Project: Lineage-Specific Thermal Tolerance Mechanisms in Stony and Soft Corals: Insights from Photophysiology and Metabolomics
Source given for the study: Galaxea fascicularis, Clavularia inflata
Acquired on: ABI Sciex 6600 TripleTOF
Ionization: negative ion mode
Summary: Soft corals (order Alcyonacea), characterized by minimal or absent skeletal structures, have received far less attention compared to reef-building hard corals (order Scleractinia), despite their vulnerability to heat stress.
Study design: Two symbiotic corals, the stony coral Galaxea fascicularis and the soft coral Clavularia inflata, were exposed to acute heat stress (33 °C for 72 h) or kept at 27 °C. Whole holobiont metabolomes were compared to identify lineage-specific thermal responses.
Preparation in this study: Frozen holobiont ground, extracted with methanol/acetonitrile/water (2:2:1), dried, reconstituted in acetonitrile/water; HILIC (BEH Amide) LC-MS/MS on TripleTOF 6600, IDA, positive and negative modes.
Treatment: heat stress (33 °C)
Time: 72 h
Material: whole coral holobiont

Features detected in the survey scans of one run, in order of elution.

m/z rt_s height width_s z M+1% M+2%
829.598 32 2.5e6 4 - - -
269.191 33 7.7e6 4 - - -
303.197 33 7.3e6 3 - - -
593.432 33 7.2e6 3 - - -
763.467 33 6.0e6 3 - - -
669.402 33 6.0e6 3 - - -
451.343 33 5.9e6 2 - - -
812.595 33 5.2e6 3 1 60 -
191.997 33 4.6e6 3 - - -
591.370 33 4.0e6 3 - - -
431.208 33 3.7e6 4 - - -
415.213 33 3.7e6 3 - - -
134.036 33 1.8e6 7 - - -
96.046 33 1.6e6 4 - - -
409.179 34 6.6e6 3 - - -
294.133 34 5.4e6 3 - - -
462.370 34 4.7e6 5 - - -
207.012 34 4.7e6 5 - - -
518.240 34 4.5e6 3 - - -
179.108 34 4.3e6 3 - - -
689.372 34 3.5e6 2 - - -
800.482 34 2.8e6 3 - - -
164.035 34 2.7e6 3 - - -
461.291 34 8.5e6 3 - - -
600.432 34 6.9e6 3 - - -
652.463 34 6.9e6 3 - - -
419.208 34 5.4e6 4 - - -
196.062 34 5.2e6 5 - - -
576.432 34 5.0e6 3 - - -
412.180 34 4.7e6 5 - - -
503.246 34 4.1e6 3 - - -
217.124 34 3.8e6 3 - - -
182.046 34 3.5e6 5 - - -
562.222 34 3.0e6 3 - - -
168.031 34 2.8e6 3 - - -
561.215 34 2.5e6 3 - - -
473.328 34 1.8e6 3 - - -
475.344 35 9.7e6 3 1 32 -
146.966 35 9.4e6 3 - - -
616.462 35 7.2e6 8 - - -
571.329 35 5.8e6 3 - - -
344.187 35 3.8e6 5 - - -
507.331 35 3.5e6 3 - - -
112.972 35 3.4e6 3 - - -
612.431 35 3.2e6 3 - - -
289.218 35 3.1e6 3 - - -
401.198 35 2.6e6 4 - - -
586.416 35 2.5e6 4 - - -
491.338 35 2.5e6 3 - - -
695.454 35 2.2e6 3 - - -
361.166 35 2.1e6 3 - - -
286.125 36 9.5e6 3 - - -
319.166 36 9.2e6 3 - - -
477.213 36 8.0e6 2 - - -
493.354 36 6.8e6 2 1 45 -
780.520 36 6.8e6 3 - - -
570.330 36 3.8e6 3 - - -
561.307 36 2.3e6 4 - - -
79.957 36 1.9e6 3 - - -
407.208 36 6.8e6 7 - - -
301.181 36 6.8e6 4 - - -
203.083 36 6.5e6 3 - - -
377.197 36 5.5e6 6 - - -
287.165 36 5.1e6 3 - - -
319.192 36 4.5e6 4 - - -
359.186 36 4.3e6 6 - - -
547.236 36 4.0e6 3 - - -
359.222 36 3.4e6 3 - - -
317.176 36 3.4e6 5 - - -
315.160 36 3.0e6 4 - - -
193.000 37 2.8e6 5 - - -
265.254 38 6.5e6 3 - - -
165.989 38 4.5e6 6 - - -
427.262 38 9.5e6 3 - - -
553.269 38 6.6e6 3 - - -
100.814 38 3.9e6 3 - - -
78.959 39 9.5e6 3 - - -
336.226 39 9.4e6 12 - - -
463.225 39 8.4e6 3 - - -
439.179 39 7.3e6 3 - - -
463.283 39 5.7e6 3 - - -
738.454 39 5.7e6 3 - - -
297.280 39 4.9e6 3 - - -
415.179 39 4.7e6 5 - - -
539.098 39 3.5e6 5 - - -
634.472 39 3.2e6 3 - - -
101.068 39 3.1e6 3 - - -
241.217 40 9.3e6 3 - - -
757.503 40 8.7e6 3 - - -
363.254 40 7.9e6 5 - - -
325.202 40 5.9e6 3 - - -
789.484 40 4.7e6 4 - - -
477.172 40 4.7e6 3 - - -
632.457 40 4.7e6 5 - - -
267.197 40 4.4e6 13 - - -
85.054 40 4.1e6 3 - - -
265.181 40 3.3e6 11 - - -
188.398 40 3.1e6 9 - - -
837.483 40 7.2e6 3 - - -
291.197 40 6.5e6 5 - - -
709.432 40 5.2e6 9 - - -
257.239 40 4.8e6 3 - - -
813.485 40 4.4e6 5 - - -
661.339 40 3.4e6 3 - - -
381.265 41 8.0e6 10 - - -
588.411 41 7.8e6 5 - - -
761.452 41 6.5e6 7 1 42 -
810.480 41 5.0e6 3 - - -
509.241 41 4.5e6 2 - - -
106.041 42 9.7e6 14 - - -
1069.556 42 9.4e6 9 - - -
99.020 42 8.5e6 11 - - -
509.348 42 7.7e6 7 - - -
79.030 42 7.2e6 14 - - -
87.020 42 6.1e6 13 - - -
135.020 42 4.0e6 13 - - -
595.422 42 4.0e6 6 - - -
82.041 42 3.8e6 11 - - -
295.191 42 3.2e6 10 - - -
1142.821 42 2.9e6 3 - - -
332.195 42 2.8e6 7 - - -
105.046 42 2.1e6 13 - - -
477.359 42 7.8e6 11 1 37 -
786.529 42 5.5e6 3 1 60 29
772.514 42 3.3e6 5 - - -
197.914 42 2.9e6 3 - - -
223.028 42 2.4e6 8 - - -
75.009 42 2.0e6 12 - - -
230.997 42 1.8e6 15 - - -
136.943 42 1.7e6 11 - - -
94.981 42 1.6e6 11 - - -
799.532 42 1.4e6 3 - - -
224.057 42 1.0e6 6 - - -
110.036 43 4.9e6 13 - - -
130.041 43 3.4e6 20 - - -
545.325 43 3.2e6 4 - - -
463.379 43 2.8e6 4 - - -
813.547 43 1.8e6 3 - - -
389.197 43 1.7e6 10 - - -
325.215 43 1.3e6 4 - - -
137.941 43 1.1e6 11 - - -
187.025 43 9.6e5 3 - - -
136.015 44 1.8e6 15 - - -
85.029 44 1.6e6 11 - - -
200.986 44 1.6e6 11 - - -
124.999 44 1.5e6 10 - - -
385.236 44 1.4e6 4 - - -
166.051 44 1.4e6 13 - - -
782.542 44 1.3e6 6 - - -
780.518 44 1.0e6 5 - - -
319.167 44 5.7e6 3 - - -
274.003 44 3.9e6 13 - - -
274.987 44 2.7e6 13 - - -
295.264 44 2.3e6 4 - - -
339.218 44 2.0e6 8 - - -
309.280 44 1.8e6 4 - - -
119.036 44 1.5e6 12 - - -
296.078 44 1.5e6 4 - - -
278.104 44 1.4e6 4 - - -
729.485 44 1.3e6 3 - - -
183.042 44 1.3e6 7 - - -
196.062 44 1.2e6 13 - - -
250.036 44 1.1e6 4 - - -
209.057 45 5.7e6 4 - - -
629.455 45 5.4e6 4 1 31 -
493.354 45 4.4e6 6 1 51 -
293.249 45 3.9e6 9 - - -
1073.725 45 3.5e6 8 - - -
319.191 45 3.3e6 5 - - -
107.036 45 2.4e6 12 - - -
316.200 45 2.3e6 13 - - -
285.222 45 2.1e6 3 - - -
75.809 45 1.9e6 3 - - -
272.020 45 1.9e6 6 - - -
120.057 45 1.8e6 14 - - -
95.025 45 1.7e6 11 - - -
222.041 45 1.6e6 7 - - -
136.999 45 1.6e6 14 - - -
182.047 45 1.5e6 11 - - -
525.344 45 1.5e6 3 - - -
75.808 45 1.4e6 3 - - -
118.965 45 1.2e6 10 - - -
385.260 45 1.2e6 4 - - -
133.992 45 1.0e6 4 - - -
257.228 46 8.9e6 5 1 18 -
109.004 46 5.9e6 93 - - -
203.083 46 4.5e6 4 - - -
1097.728 46 4.3e6 7 1 78 -
627.439 46 4.0e6 4 - - -
382.268 46 2.9e6 7 - - -
86.008 46 2.7e6 13 - - -
216.981 46 2.2e6 18 - - -
184.062 46 2.1e6 7 - - -
363.181 46 2.1e6 6 - - -
157.052 46 2.1e6 13 - - -
653.455 46 2.1e6 3 - - -
421.296 46 2.1e6 4 - - -
265.148 46 2.0e6 9 - - -
667.422 46 1.7e6 7 - - -
209.118 46 1.5e6 7 - - -
